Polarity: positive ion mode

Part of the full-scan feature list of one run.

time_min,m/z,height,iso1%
13.21,337.259,1.9e2,-
13.26,417.217,8.1e1,-
13.37,353.252,1.8e2,-
13.39,491.245,8.8e1,-
13.45,337.263,1.3e2,-
13.45,447.223,1.3e2,24
13.47,473.241,9.6e1,-
13.49,491.249,1.2e2,35
13.50,312.247,1.2e2,-
13.52,509.253,1.0e2,-
13.54,465.236,2.3e2,-
13.56,505.223,1.9e2,-
13.56,311.244,5.4e2,-
13.56,483.241,8.9e1,-
13.59,465.231,2.1e2,30
13.61,539.159,1.1e2,40
13.61,312.251,1.3e2,-
13.69,417.218,1.5e2,23
13.72,336.311,9.3e1,-
13.81,524.336,1.4e2,-
14.04,139.991,8.3e1,-
14.08,337.259,1.0e2,-
14.12,352.306,1.8e2,25
14.14,374.285,1.1e2,-
14.15,279.218,7.7e2,-
14.15,280.226,2.2e2,-
14.16,335.136,3.0e2,22
14.22,497.284,8.1e1,-
14.23,733.392,6.4e2,43
14.23,531.369,3.4e2,45
14.23,549.378,1.5e2,37
14.23,728.437,9.3e1,42
14.24,711.412,1.9e2,62
14.29,337.259,1.7e2,-
14.29,600.371,1.2e2,-
14.29,245.219,9.1e1,-
14.30,355.266,1.7e2,30
14.31,263.228,2.4e2,26
14.31,633.370,1.8e2,43
14.31,617.375,1.3e2,46
14.31,616.362,9.6e1,-
14.32,599.369,1.2e2,-
14.34,466.234,2.6e2,-
14.36,271.088,8.7e1,-
14.47,1021.370,1.2e2,-
14.48,465.230,1.2e3,27
14.48,965.457,2.4e2,48
14.48,271.085,9.2e1,-
14.49,447.222,1.2e3,27
14.49,987.437,1.2e2,54
14.49,483.240,1.2e2,-
14.49,539.156,3.0e2,39
14.49,483.244,1.2e2,-
14.50,311.245,3.8e2,-
14.50,270.087,2.0e2,-
14.51,313.257,1.1e2,-
14.52,505.221,5.4e2,26
14.53,763.401,2.9e2,48
14.54,541.154,1.4e2,-
14.61,507.238,9.0e1,-
14.62,541.163,1.4e2,-
14.63,256.254,4.1e2,22
14.66,637.260,7.1e2,36
14.66,659.244,1.6e2,42
14.66,654.287,1.1e2,-
14.66,737.312,8.2e1,-
14.67,529.356,2.1e2,38
14.68,731.378,4.8e2,41
14.69,726.424,1.3e2,-
14.71,539.153,1.4e2,-
14.82,139.991,1.0e2,-
14.83,313.260,2.5e2,23
14.87,282.266,6.7e2,-
14.87,283.273,1.6e2,-
14.98,376.302,1.1e2,-
14.98,354.318,9.6e1,-
15.00,337.152,2.6e2,24
15.00,507.237,1.9e2,32
15.00,139.992,1.6e2,-
15.02,283.272,8.7e1,-
15.03,243.879,8.4e1,-
15.10,184.984,1.3e2,-
15.10,308.283,1.2e2,-
15.12,140.996,9.0e1,-
15.14,100.513,2.2e2,-
15.14,113.019,9.7e1,-
15.14,111.525,1.6e2,-
15.15,139.990,2.1e2,-
15.16,111.019,8.1e2,-
15.20,140.995,8.9e1,-
15.21,112.018,4.4e2,-
15.21,141.984,1.3e2,-
15.21,143.963,1.3e2,-
15.24,112.521,9.7e1,-
15.26,184.984,1.3e2,-
15.31,593.234,4.2e2,40
15.32,141.986,8.7e1,-
15.42,334.295,8.0e1,-
15.46,141.987,8.3e1,-
15.51,441.298,1.4e2,-
15.56,552.508,8.6e1,-
15.68,564.509,8.8e1,-
15.75,592.536,8.5e1,-
15.77,580.544,8.6e1,-
15.78,550.495,8.1e1,-
15.79,395.201,2.6e2,26
15.79,564.515,9.2e1,-
15.82,566.527,9.6e1,-
15.82,606.548,8.1e1,-
15.84,578.525,9.3e1,-
15.87,580.539,9.7e1,45
15.90,592.532,9.4e1,-
15.90,380.192,8.8e1,-
15.91,552.513,8.5e1,-
15.92,813.448,1.6e2,64
15.94,441.291,8.9e1,-
15.96,285.288,2.1e2,-
15.96,590.524,8.1e1,-
15.97,592.541,9.6e1,-
15.98,594.554,8.7e1,-
15.98,564.506,8.6e1,-
15.99,580.539,9.2e1,-
16.00,578.523,9.0e1,-
16.00,599.373,8.7e1,-
16.01,250.171,9.5e1,-
16.02,349.258,9.0e1,-
16.02,367.268,3.4e2,27
16.02,620.565,1.0e2,-
16.02,619.559,8.2e1,-
16.03,310.275,2.1e3,-
16.03,311.296,1.1e3,20
16.03,619.568,9.5e1,-
16.04,293.272,1.9e2,-
16.04,222.142,8.7e1,-
16.09,606.550,8.7e1,-
16.18,336.306,1.0e3,-
16.18,319.286,2.5e2,-
16.18,594.555,9.1e1,-
16.19,337.316,3.3e2,-
16.19,290.200,9.0e1,-
16.20,608.565,8.4e1,-
16.21,578.530,9.2e1,-
16.24,580.534,9.2e1,-
16.27,606.560,8.4e1,53
16.31,552.514,8.2e1,-
16.39,592.534,8.5e1,-
16.40,592.546,8.3e1,-
16.41,580.545,8.1e1,-
16.43,101.075,1.5e2,-
16.45,610.143,1.6e2,62
16.47,594.547,9.1e1,-
16.48,813.454,9.3e1,56
16.51,580.535,8.6e1,-
16.53,324.311,1.5e2,23
16.65,149.023,1.4e2,-
16.65,392.271,1.4e2,-
16.66,413.240,1.4e3,32
16.66,391.262,5.2e2,30
16.66,803.477,3.4e2,56
16.68,394.285,8.4e1,-
16.68,393.275,2.9e2,-
16.79,541.086,2.8e2,49
16.80,536.129,5.4e2,54
16.84,606.545,8.4e1,-
16.93,606.552,9.2e1,46
16.97,957.476,1.6e2,45
17.00,338.287,2.7e3,-
17.00,675.624,2.7e3,48
17.00,321.299,6.5e2,-
17.00,406.303,3.7e2,26
17.00,340.766,3.7e2,-
17.00,339.638,3.0e2,-
17.00,340.909,1.8e2,-
17.00,339.498,1.6e2,-
17.00,360.309,1.4e2,-
17.00,697.606,1.4e2,57
17.01,338.859,1.4e3,-
17.01,339.123,6.6e2,-
17.01,340.015,6.3e2,-
17.01,338.759,5.0e2,-
17.01,339.871,4.1e2,-
17.01,266.164,2.3e2,-
17.01,228.190,2.1e2,-
17.01,954.535,1.5e2,61
17.01,959.488,8.0e2,56
17.02,250.168,4.8e2,21
17.02,312.312,3.7e2,25
17.06,933.438,1.3e2,54
17.07,893.420,8.4e1,-
17.07,646.578,8.0e1,-
17.09,580.541,8.5e1,-
17.10,441.273,2.8e2,31
17.10,419.291,1.7e2,32
17.10,566.531,8.7e1,-
17.11,634.578,9.7e1,53
17.12,685.385,2.1e2,-
17.12,592.535,1.1e2,-
17.12,594.546,1.0e2,54
17.12,596.556,8.5e1,-
17.12,750.466,2.3e2,62
17.12,764.473,1.7e2,51
17.12,663.407,8.9e1,49
17.13,650.610,8.3e1,-
17.14,226.950,8.4e1,-
17.14,632.562,8.1e1,-
17.15,606.550,1.1e2,-
17.17,684.156,8.3e1,-
17.17,590.521,8.4e1,-
17.18,608.563,1.2e2,-
17.20,580.539,1.0e2,-
17.20,610.571,8.3e1,-
17.21,582.551,9.0e1,-
17.21,660.583,8.1e1,-
17.22,552.508,9.0e1,-
17.23,646.572,9.4e1,-
17.23,650.600,8.6e1,-
17.25,566.527,1.0e2,-
17.26,620.563,1.1e2,-
17.26,604.534,9.7e1,-
17.27,608.569,1.1e2,-
17.28,636.593,9.1e1,49
17.28,564.503,8.1e1,-
17.28,578.522,9.7e1,-
17.28,618.544,9.3e1,-
17.28,646.581,8.2e1,-
17.31,646.569,9.1e1,-
17.31,421.306,8.5e1,-
17.32,582.542,8.3e1,-
17.33,621.390,4.1e2,36
17.34,594.552,1.2e2,-
17.34,632.568,9.3e1,-
17.34,596.564,8.8e1,-
17.37,610.579,9.4e1,-
17.43,622.399,1.5e2,-
17.44,865.433,2.8e2,61
17.44,691.349,2.0e2,52
17.44,580.531,8.8e1,-
17.45,797.456,3.7e3,46
17.45,771.405,4.7e2,44
17.45,792.500,4.6e2,54
17.45,821.473,3.3e2,55
17.45,731.379,2.6e2,52
17.45,613.447,2.0e2,-
17.45,800.455,2.0e2,-
17.45,753.345,1.4e2,-
17.45,1021.549,1.3e2,65
17.47,582.550,9.0e1,-
17.47,590.517,8.8e1,-
17.49,634.577,1.1e2,-
17.49,564.509,8.3e1,-
17.49,596.568,8.2e1,-
17.50,592.537,9.7e1,-
17.50,664.621,8.3e1,-
17.50,608.568,9.9e1,-
17.50,632.558,8.7e1,61
17.51,226.948,1.1e2,-
17.51,622.580,1.0e2,-
17.51,650.603,8.3e1,-
17.52,636.590,9.5e1,-
17.53,608.561,1.0e2,-
17.53,566.523,9.5e1,-
17.55,594.554,1.1e2,-
17.56,620.561,1.0e2,-
17.56,578.520,8.7e1,-
17.57,552.503,8.5e1,-
17.58,592.532,9.1e1,-
17.61,467.071,8.0e2,43
17.61,144.983,2.6e2,-
17.61,146.983,1.4e2,-
17.61,103.962,9.9e1,-
17.66,226.946,3.4e2,-
17.67,566.850,1.8e2,-
17.67,362.909,1.7e2,-
17.67,1042.720,9.7e1,-
17.68,498.867,1.6e2,-
17.69,770.788,1.7e2,-
17.69,634.832,1.5e2,-
17.69,974.733,1.0e2,-
17.70,430.888,2.9e2,8
17.70,838.768,1.5e2,-
17.70,906.753,1.3e2,-
17.71,702.811,1.9e2,-
17.71,634.827,1.6e2,-
17.75,594.548,9.4e1,-
17.77,650.594,8.2e1,-
17.77,620.570,1.0e2,-
17.78,265.953,1.1e2,-
17.80,146.982,1.5e2,-
17.81,453.758,3.0e2,-
17.81,494.777,2.2e2,-
17.82,149.955,2.7e2,-
17.82,486.795,1.0e2,-
17.82,102.036,9.9e1,-
17.83,182.965,2.5e2,-
17.83,223.983,1.5e2,26
17.83,284.900,9.2e1,-
17.84,270.879,8.3e1,-
17.87,254.906,8.2e1,-
17.88,243.879,8.9e1,-
17.88,313.803,8.6e1,-
17.88,258.878,1.7e2,-
17.88,282.902,1.2e2,-
17.89,241.875,4.9e2,-
17.89,213.885,1.0e2,-
17.92,303.872,8.6e1,-
17.93,158.960,4.4e2,-
17.94,110.022,2.0e2,-
17.94,182.981,1.9e2,-
17.94,128.955,1.9e2,-
17.99,154.990,1.8e2,-
18.01,130.969,2.9e2,7
18.01,234.943,8.8e1,-
18.05,113.964,6.0e2,-
18.08,258.881,1.1e2,-
18.09,111.977,9.1e1,-
18.18,258.877,1.2e2,-
18.20,258.879,1.2e2,-
18.21,141.958,6.0e2,-
18.72,158.962,9.3e1,-
